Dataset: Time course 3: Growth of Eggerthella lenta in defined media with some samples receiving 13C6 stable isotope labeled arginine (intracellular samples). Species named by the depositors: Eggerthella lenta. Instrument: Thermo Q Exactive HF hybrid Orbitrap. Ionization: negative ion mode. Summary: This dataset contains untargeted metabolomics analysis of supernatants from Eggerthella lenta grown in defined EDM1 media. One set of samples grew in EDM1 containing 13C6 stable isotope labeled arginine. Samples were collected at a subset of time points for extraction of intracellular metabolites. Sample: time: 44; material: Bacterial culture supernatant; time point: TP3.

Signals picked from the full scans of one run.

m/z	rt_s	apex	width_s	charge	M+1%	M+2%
403.8318	109	2.3e4	22	-	-	-
146.0459	109	1.9e4	38	-	-	-
354.0318	109	1.8e4	20	-	-	-
146.9452	109	1.5e4	5	-	-	-
187.9083	109	1.5e4	35	-	-	-
277.1844	109	1.4e4	5	-	-	-
103.9202	110	5.3e4	33	-	-	-
170.8709	110	4.0e4	35	-	-	-
182.8966	110	3.3e4	37	-	-	-
164.0354	110	3.0e4	7	-	-	-
190.9190	110	2.6e4	37	-	-	-
482.7901	110	2.3e4	35	-	-	-
277.8769	110	1.7e4	34	-	-	-
129.0107	110	1.6e4	5	-	-	-
139.8728	110	1.4e4	22	-	-	-
342.8362	110	1.3e4	22	-	-	-
271.9215	110	1.3e4	15	-	-	-
321.9038	110	1.3e4	29	-	-	-
281.9502	110	1.3e4	12	-	-	-
100.9050	110	1.2e4	12	-	-	-
378.8112	110	1.2e4	11	-	-	-
386.8416	111	6.7e4	37	-	-	-
199.0071	111	2.8e4	12	-	-	-
175.0976	111	1.5e4	6	-	-	-
245.1397	111	1.2e4	5	-	-	-
146.9416	113	2.6e4	25	-	-	-
167.9795	113	1.5e4	7	-	-	-
387.8435	113	1.4e4	24	-	-	-
185.0820	114	4.7e4	4	-	-	-
469.7818	114	1.3e4	38	-	-	-
244.1377	115	2.5e4	13	-	-	-
113.0244	115	2.3e4	10	-	-	-
100.9049	115	1.9e4	3	-	-	-
125.8732	115	1.5e4	37	-	-	-
343.8204	115	1.4e4	21	-	-	-
501.7816	115	1.3e4	17	-	-	-
294.8310	115	1.1e4	18	-	-	-
376.8128	115	1.8e4	37	-	-	-
141.8681	116	1.2e5	36	-	-	-
143.8652	116	7.1e4	36	-	-	-
98.9491	116	5.1e4	40	-	-	-
211.0283	116	4.4e4	10	-	-	-
221.9030	116	3.3e4	31	-	-	-
263.8899	116	2.1e4	9	-	-	-
112.9902	116	1.7e4	12	-	-	-
162.8391	117	1.5e5	36	-	-	-
160.8420	117	1.5e5	36	-	-	-
185.8658	117	8.1e4	38	-	-	-
153.9000	117	5.0e4	38	-	-	-
315.8335	117	4.6e4	36	-	-	-
164.8361	117	4.6e4	35	-	-	-
217.1082	117	4.4e4	6	-	-	-
267.8481	117	4.3e4	38	-	-	-
275.8799	117	4.0e4	37	-	-	-
61.9874	117	4.0e4	4	-	-	-
190.8815	117	3.7e4	11	-	-	-
335.8914	117	3.4e4	33	-	-	-
221.8425	117	3.3e4	36	-	-	-
388.8419	117	3.2e4	38	-	-	-
146.9065	117	2.7e4	30	-	-	-
192.9329	117	2.7e4	65	-	-	-
102.9336	117	2.2e4	6	-	-	-
138.9069	117	1.8e4	37	-	-	-
408.8240	117	1.4e4	35	-	-	-
320.8645	117	1.4e4	15	-	-	-
384.8466	117	1.2e4	12	-	-	-
265.8511	118	5.9e4	38	-	-	-
215.8686	118	4.8e4	43	-	-	-
317.8305	118	2.7e4	34	-	-	-
297.8274	118	1.8e4	23	-	-	-
100.9052	118	1.3e4	5	-	-	-
165.9292	118	1.2e4	10	-	-	-
404.8468	118	1.2e4	3	-	-	-
84.0092	118	1.5e4	37	-	-	-
270.9430	118	1.2e4	19	-	-	-
112.9716	118	1.2e4	4	-	-	-
142.9290	119	1.3e4	7	-	-	-
65.0145	119	1.2e4	27	-	-	-
499.7805	119	1.1e4	3	-	-	-
68.0142	120	4.6e4	220	-	-	-
259.8164	120	3.3e4	40	-	-	-
355.8501	120	2.9e4	49	-	-	-
130.0510	120	1.1e5	36	-	-	-
353.8493	120	4.7e4	30	-	-	-
190.9787	120	3.0e4	12	-	-	-
201.0769	120	2.9e4	4	-	-	-
146.9708	120	2.2e4	31	-	-	-
102.9333	120	1.7e4	3	-	-	-
231.9989	120	1.6e4	6	-	-	-
352.8535	120	1.3e4	36	-	-	-
143.0543	120	1.2e4	8	-	-	-
214.8203	121	4.7e4	4	-	-	-
242.8873	121	2.5e4	12	-	-	-
314.8176	121	1.2e4	9	-	-	-
165.0225	123	3.9e4	28	-	-	-
212.1337	123	2.5e4	8	-	-	-
117.0216	123	1.8e4	6	-	-	-
116.9966	123	1.2e4	6	-	-	-
170.8842	123	1.3e5	13	-	-	-
366.8576	123	8.1e4	56	1	22	34
182.9194	123	4.4e4	32	-	-	-
273.8837	123	4.2e4	8	-	-	-
284.8383	123	4.0e4	12	-	-	-
221.8746	123	3.0e4	8	-	-	-
211.9147	123	2.7e4	12	-	-	-
292.8703	123	2.6e4	5	-	-	-
379.8657	123	2.6e4	10	-	-	-
212.0202	123	2.3e4	45	-	-	-
223.9119	123	2.1e4	15	-	-	-
184.9149	123	2.1e4	13	-	-	-
302.8989	123	2.0e4	9	-	-	-
285.9001	123	2.0e4	6	-	-	-
165.9090	123	1.6e4	6	-	-	-
220.9268	123	1.5e4	6	-	-	-
98.9393	123	1.2e4	42	-	-	-
163.9288	124	1.5e5	12	-	-	-
226.9092	124	1.4e5	17	-	-	-
336.8792	124	1.3e5	5	-	-	-
193.9107	124	1.2e5	7	-	-	-
252.9163	124	1.0e5	10	-	-	-
269.9067	124	8.4e4	5	-	-	-
383.8477	124	7.7e4	8	-	-	-
249.8490	124	7.1e4	6	-	-	-
228.9045	124	6.8e4	15	-	-	-
341.8363	124	6.4e4	10	-	-	-
209.9189	124	6.2e4	14	-	-	-
276.8680	124	5.7e4	6	-	-	-
370.8393	124	5.4e4	11	-	-	-
247.8991	124	5.2e4	3	-	-	-
319.8889	124	5.1e4	5	-	-	-
259.8776	124	4.8e4	8	-	-	-
311.8572	124	4.7e4	4	-	-	-
231.9429	124	4.6e4	4	-	-	-
286.8969	124	4.5e4	6	-	-	-
62.9853	124	4.3e4	6	-	-	-
222.9136	124	4.1e4	13	-	-	-
232.8590	124	4.1e4	4	-	-	-
316.9095	124	3.8e4	13	-	-	-
163.9136	124	3.5e4	12	-	-	-
237.8863	124	3.3e4	6	-	-	-
166.8918	124	3.3e4	11	-	-	-
246.8644	124	3.1e4	11	-	-	-
102.9335	124	2.8e4	5	-	-	-
358.8265	124	2.7e4	6	-	-	-
124.9840	124	2.7e4	10	-	-	-
234.8562	124	2.6e4	8	-	-	-
89.9258	124	2.6e4	19	-	-	-
245.8241	124	2.6e4	8	-	-	-
199.9020	124	2.4e4	6	-	-	-
206.9219	124	2.3e4	10	-	-	-
365.8496	124	2.3e4	11	-	-	-
165.9293	124	2.1e4	11	-	-	-
147.9179	124	2.0e4	6	-	-	-
219.9301	124	2.0e4	19	-	-	-
80.9749	124	1.9e4	31	-	-	-
180.0338	124	1.8e4	13	-	-	-
61.4750	124	1.7e4	7	-	-	-
501.7818	124	1.3e4	11	-	-	-
60.7251	124	1.2e4	6	-	-	-
122.8941	125	1.2e5	15	-	-	-
309.8602	125	1.1e5	7	-	-	-
180.9191	125	6.8e4	14	-	-	-
161.9137	125	6.6e4	6	-	-	-
265.9121	125	6.2e4	6	-	-	-
60.9752	125	6.0e4	7	-	-	-
282.8411	125	6.0e4	11	-	-	-
63.9926	125	5.8e4	8	-	-	-
205.9234	125	4.8e4	4	-	-	-
204.9322	125	4.6e4	7	-	-	-
249.9222	125	4.5e4	16	-	-	-
60.9762	125	4.5e4	8	-	-	-
251.8460	125	4.4e4	4	-	-	-
385.8480	125	3.8e4	6	-	-	-
250.8917	125	3.7e4	5	-	-	-
222.8302	125	3.2e4	12	-	-	-
186.9057	125	3.2e4	14	-	-	-
104.9281	125	3.0e4	12	-	-	-
258.0810	125	2.7e4	8	-	-	-
294.8967	125	2.5e4	19	-	-	-
343.8369	125	2.5e4	8	-	-	-
315.9305	125	2.5e4	6	-	-	-
61.4742	125	2.3e4	8	-	-	-
134.8947	125	2.2e4	10	-	-	-
245.9656	125	2.1e4	8	-	-	-
178.9160	125	2.1e4	14	-	-	-
382.8397	125	1.8e4	7	-	-	-
188.9041	125	1.8e4	11	-	-	-
216.9357	125	1.7e4	17	-	-	-
296.8919	125	1.7e4	12	-	-	-
369.8715	125	1.6e4	6	-	-	-
135.9186	125	1.5e4	6	-	-	-
370.8520	125	1.4e4	6	-	-	-
118.9269	125	1.4e4	20	-	-	-
223.8723	125	1.4e4	11	-	-	-
165.0404	125	8.7e4	5	-	-	-
101.0244	125	5.0e4	7	-	-	-
162.9399	125	3.1e4	8	-	-	-
333.8997	125	2.8e4	7	-	-	-
303.8870	125	2.6e4	4	-	-	-
246.9278	125	2.3e4	14	-	-	-
